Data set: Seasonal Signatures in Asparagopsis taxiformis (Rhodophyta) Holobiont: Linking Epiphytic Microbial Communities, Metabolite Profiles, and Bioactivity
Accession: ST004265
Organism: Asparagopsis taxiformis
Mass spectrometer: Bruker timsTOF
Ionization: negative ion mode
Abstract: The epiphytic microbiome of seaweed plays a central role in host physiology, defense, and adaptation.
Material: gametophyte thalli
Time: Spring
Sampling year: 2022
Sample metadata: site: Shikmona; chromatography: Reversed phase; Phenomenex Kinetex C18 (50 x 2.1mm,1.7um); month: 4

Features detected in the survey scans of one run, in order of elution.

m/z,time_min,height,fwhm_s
557.1845,10.40,2.5e3,8
511.1798,10.40,2.4e3,8
573.1984,10.40,2.4e3,8
515.1766,10.40,2.2e3,8
835.6491,10.40,2.0e3,59
138.9397,10.40,1.5e3,21
218.8308,10.40,1.4e3,49
795.5242,10.43,1.8e3,15
449.2566,10.43,1.7e3,9
751.5369,10.43,1.6e3,30
420.1522,10.43,1.4e3,21
885.5710,10.46,2.3e3,8
681.4696,10.46,2.1e3,8
538.3963,10.46,1.3e3,48
770.4878,10.46,1.3e3,34
395.3902,10.46,1.3e3,8
591.3369,10.49,2.2e3,97
429.2129,10.49,1.9e3,24
873.5039,10.49,1.9e3,13
732.3303,10.49,1.9e3,24
731.4371,10.49,1.9e3,49
703.3304,10.49,1.5e3,38
367.2626,10.52,2.4e3,66
707.5793,10.52,2.2e3,87
421.1488,10.52,2.1e3,141
625.3994,10.52,1.8e3,42
539.3918,10.52,1.5e3,24
951.5814,10.52,1.5e3,9
659.3790,10.52,1.4e3,13
737.5626,10.52,1.4e3,53
822.5449,10.52,1.3e3,13
718.7332,10.52,1.3e3,9
662.3270,10.55,2.4e3,13
570.5106,10.55,2.3e3,11
835.5554,10.55,2.1e3,7
719.4880,10.55,2.0e3,19
410.2655,10.55,1.7e3,66
719.6803,10.55,1.6e3,11
719.7444,10.55,1.5e3,11
122.9697,10.55,1.3e3,17
733.4344,10.55,1.2e3,11
647.3065,10.58,1.9e3,93
719.7791,10.58,1.6e3,7
681.3208,10.58,1.5e3,40
174.0774,10.58,1.5e3,47
718.9584,10.58,1.5e3,9
523.3371,10.58,1.5e3,56
719.8119,10.58,1.5e3,11
719.9520,10.58,1.5e3,8
719.9147,10.58,1.4e3,9
916.6036,10.58,1.4e3,13
718.6588,10.58,1.4e3,9
495.3170,10.58,1.3e3,15
328.2857,10.62,2.5e3,31
746.3454,10.62,2.5e3,35
695.4732,10.62,2.3e3,34
455.2717,10.62,1.8e3,81
601.3548,10.62,1.7e3,43
710.2649,10.62,1.5e3,8
719.1290,10.62,1.4e3,9
220.1467,10.62,1.4e3,11
606.4846,10.62,1.4e3,15
641.5028,10.62,1.1e3,15
365.2846,10.65,2.6e3,24
345.2831,10.65,2.3e3,69
736.2891,10.65,2.1e3,13
651.5200,10.65,1.9e3,37
129.0556,10.65,1.4e3,36
702.7537,10.65,1.1e3,11
549.4236,10.68,1.9e3,81
199.1704,10.68,1.9e3,83
702.4971,10.68,1.6e3,21
537.3499,10.68,1.6e3,40
339.3264,10.68,1.6e3,13
702.4464,10.68,1.5e3,22
683.6375,10.68,1.5e3,31
702.9223,10.68,1.4e3,13
671.3497,10.68,1.3e3,17
702.3805,10.68,1.3e3,20
702.9582,10.68,1.2e3,31
702.8192,10.68,1.2e3,19
732.2942,10.71,2.6e3,9
665.4894,10.71,1.9e3,92
487.3648,10.71,1.7e3,48
131.9446,10.71,1.5e3,13
702.9744,10.71,1.5e3,13
163.0431,10.71,1.4e3,31
237.9163,10.71,1.3e3,17
702.8008,10.71,1.2e3,13
799.6481,10.71,1.1e3,18
562.4407,10.74,2.3e3,50
609.4381,10.74,1.4e3,15
654.6046,10.74,1.4e3,24
773.6331,10.77,2.5e3,55
425.1853,10.77,2.5e3,61
763.4980,10.77,2.3e3,9
569.2827,10.77,2.0e3,50
645.5133,10.77,1.9e3,61
779.5736,10.77,1.7e3,47
339.2366,10.77,1.5e3,33
357.2472,10.77,1.4e3,52
171.1028,10.77,1.4e3,48
769.5470,10.77,1.3e3,11
703.1518,10.77,1.2e3,20
383.1747,10.80,2.6e3,93
332.2886,10.80,2.5e3,47
669.6045,10.80,1.9e3,49
725.5164,10.80,1.6e3,8
443.1416,10.84,2.6e3,87
671.2973,10.84,2.0e3,45
292.8919,10.84,1.9e3,7
468.2348,10.84,1.8e3,39
661.5797,10.84,1.6e3,18
720.6050,10.84,1.6e3,30
757.5254,10.84,1.5e3,47
359.2625,10.84,1.5e3,61
419.3018,10.84,1.4e3,49
473.2824,10.84,1.4e3,37
277.1824,10.84,1.4e3,55
612.3849,10.84,1.4e3,33
738.4726,10.87,2.6e3,54
611.4537,10.87,2.5e3,17
596.3775,10.87,2.2e3,61
702.4839,10.87,1.6e3,20
749.5427,10.89,1.9e3,48
763.5764,10.89,1.8e3,46
680.4496,10.89,1.6e3,49
339.2005,10.89,1.5e3,18
487.4012,10.89,1.4e3,25
282.2524,10.89,1.2e3,16
703.0013,10.89,1.2e3,13
531.3726,10.92,2.3e3,73
433.2632,10.92,1.8e3,65
145.0327,10.92,1.7e3,61
523.2754,10.92,1.6e3,9
611.3837,10.95,2.6e3,69
736.4925,10.95,2.4e3,30
706.4800,10.95,1.7e3,7
683.5494,10.95,1.7e3,23
736.5288,10.95,1.5e3,61
756.5301,10.95,1.5e3,35
780.5774,10.95,1.1e3,12
833.6766,10.98,2.6e3,84
705.4751,10.98,2.3e3,44
719.4883,10.98,2.2e3,12
762.5769,10.98,2.2e3,34
591.4307,10.98,1.8e3,58
683.3358,10.98,1.8e3,11
765.5557,10.98,1.8e3,42
189.8740,10.98,1.5e3,34
162.1024,10.98,1.4e3,12
236.1057,10.98,1.2e3,18
196.8430,11.01,2.5e3,51
311.1173,11.01,2.3e3,83
198.8400,11.01,1.8e3,41
540.3287,11.01,1.7e3,47
755.4263,11.01,1.4e3,37
461.3498,11.01,1.4e3,44
653.3562,11.01,1.4e3,16
115.0764,11.01,1.2e3,27
114.9493,11.04,2.5e3,42
411.1696,11.04,2.1e3,162
688.9258,11.04,1.2e3,12
731.6268,11.07,2.2e3,52
486.2731,11.07,1.8e3,67
172.8430,11.07,1.8e3,48
721.5478,11.07,1.7e3,48
101.9244,11.07,1.6e3,31
279.8131,11.07,1.4e3,27
747.5444,11.07,1.3e3,33
511.2602,11.10,2.0e3,120
239.0940,11.10,1.9e3,70
760.6202,11.10,1.8e3,71
657.3348,11.10,1.7e3,43
1001.6422,11.10,1.7e3,7
325.1848,11.10,1.5e3,39
352.2052,11.10,1.2e3,12
265.1479,11.10,1.2e3,21
487.2690,11.13,2.4e3,92
144.9648,11.13,2.0e3,236
691.5201,11.13,2.0e3,52
899.5193,11.13,1.6e3,13
710.4924,11.13,1.6e3,14
102.9320,11.13,1.5e3,14
688.9626,11.13,1.1e3,12
132.9237,11.16,1.2e3,16
292.8923,11.19,2.0e3,19
582.3587,11.19,2.0e3,81
922.4374,11.19,1.7e3,15
861.5746,11.19,1.6e3,7
762.5052,11.21,2.3e3,38
753.6070,11.21,2.3e3,6
792.5480,11.21,1.3e3,17
608.4624,11.24,2.3e3,20
207.1391,11.24,2.1e3,11
320.9987,11.24,1.6e3,8
469.2289,11.27,1.4e3,13
405.0370,11.29,2.6e3,10
326.2702,11.29,2.4e3,11
235.1345,11.29,1.9e3,17
